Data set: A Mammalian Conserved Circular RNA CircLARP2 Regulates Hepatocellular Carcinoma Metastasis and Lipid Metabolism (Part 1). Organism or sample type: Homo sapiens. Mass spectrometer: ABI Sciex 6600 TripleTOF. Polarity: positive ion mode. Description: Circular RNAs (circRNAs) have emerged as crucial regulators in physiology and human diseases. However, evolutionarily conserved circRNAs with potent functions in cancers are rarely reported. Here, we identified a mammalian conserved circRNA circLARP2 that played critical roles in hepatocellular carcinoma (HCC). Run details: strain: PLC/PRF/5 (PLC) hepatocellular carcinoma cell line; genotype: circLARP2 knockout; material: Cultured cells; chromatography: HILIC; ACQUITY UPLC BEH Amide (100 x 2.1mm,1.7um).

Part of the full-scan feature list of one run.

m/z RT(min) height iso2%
1362.9425 15.47 2.6e6 35
383.3300 15.47 2.2e6 -
492.5131 15.47 1.8e6 -
622.6485 15.48 5.6e6 13
858.7288 15.48 4.5e6 -
602.6223 15.52 4.3e6 13
1371.9314 15.53 7.8e6 34
1388.9582 15.53 4.7e6 48
1393.9125 15.53 3.8e6 41
564.6067 15.53 2.1e6 -
686.6407 15.57 1.7e7 11
664.6588 15.57 1.3e7 -
628.6378 15.58 3.1e6 10
926.7552 15.62 2.8e6 19
874.7239 15.64 7.1e6 19
1054.2951 15.64 3.5e6 91
1419.9268 15.64 2.8e6 51
701.6040 15.65 1.4e7 13
652.6589 15.65 1.1e7 13
1397.9472 15.65 6.4e6 46
717.5779 15.65 2.6e6 29
963.7848 15.65 2.2e6 21
941.8026 15.67 1.9e7 20
1414.9726 15.67 4.7e6 45
661.6116 15.67 3.9e6 11
922.7215 15.67 3.5e6 -
696.6488 15.67 3.0e6 -
892.7157 15.67 2.1e6 25
967.8181 15.69 2.8e7 22
423.3822 15.69 6.3e6 -
989.8004 15.69 3.4e6 24
522.5599 15.69 2.3e6 -
727.6194 15.70 2.2e7 13
722.6642 15.70 7.6e6 27
687.6267 15.70 6.9e6 16
339.2888 15.70 4.9e6 -
743.5936 15.70 3.6e6 29
750.6954 15.70 3.5e6 16
675.5890 15.72 3.5e6 11
753.6352 15.72 2.5e6 13
993.8349 15.72 2.0e6 -
1359.9310 15.74 2.2e6 37
1447.9593 15.75 1.9e6 -
622.6484 15.79 2.1e6 -
605.5491 15.82 2.3e6 -
740.6739 15.82 2.2e6 -
766.6897 15.84 4.3e6 -
738.6590 15.84 3.7e6 -
1385.9476 15.84 3.6e6 40
885.6714 15.84 3.3e6 -
561.4867 15.84 2.7e6 -
666.6744 15.84 2.7e6 -
1473.9760 15.84 2.4e6 -
887.6863 15.86 1.8e7 22
903.6606 15.86 1.3e7 27
865.7044 15.86 9.6e6 22
681.6317 15.86 6.7e6 14
910.7602 15.86 4.7e6 -
909.7474 15.86 4.4e6 -
908.7470 15.86 4.4e6 -
880.7154 15.86 1.9e6 -
858.6915 15.86 1.8e6 15
618.6534 15.87 3.9e6 13
863.6891 15.87 3.2e6 -
658.6459 15.87 2.6e6 -
268.2993 15.87 2.4e6 -
1411.9681 15.91 2.0e6 42
1347.9308 15.94 1.2e7 34
700.6562 15.94 9.1e6 14
642.6533 15.94 7.5e6 12
1364.9569 15.94 7.3e6 43
792.7055 15.94 5.3e6 -
292.2991 15.94 5.1e6 -
1440.9877 15.94 4.6e6 -
1369.9121 15.94 3.2e6 -
310.3096 15.94 2.7e6 -
722.7116 15.94 2.5e6 -
521.4555 15.96 6.8e6 -
549.4852 15.96 5.5e6 -
597.4864 15.96 4.0e6 -
1417.9074 15.96 3.9e6 -
764.6745 15.96 3.6e6 -
264.2680 15.96 3.5e6 -
1439.8975 15.96 1.8e6 -
1395.9278 15.98 2.2e7 39
1411.8838 15.98 1.8e6 -
955.8181 15.99 1.0e7 22
981.8338 16.01 6.9e6 24
1450.9779 16.01 4.5e6 -
1467.0036 16.01 3.9e6 -
818.7213 16.01 3.5e6 -
790.6897 16.01 2.7e6 -
758.5678 16.01 2.5e6 -
943.8173 16.01 2.5e6 31
894.8080 16.01 2.3e6 29
533.5254 16.03 1.9e7 6
760.5831 16.03 1.5e7 -
920.8246 16.03 2.4e6 -
367.3351 16.03 2.0e6 -
1421.9415 16.04 2.5e7 47
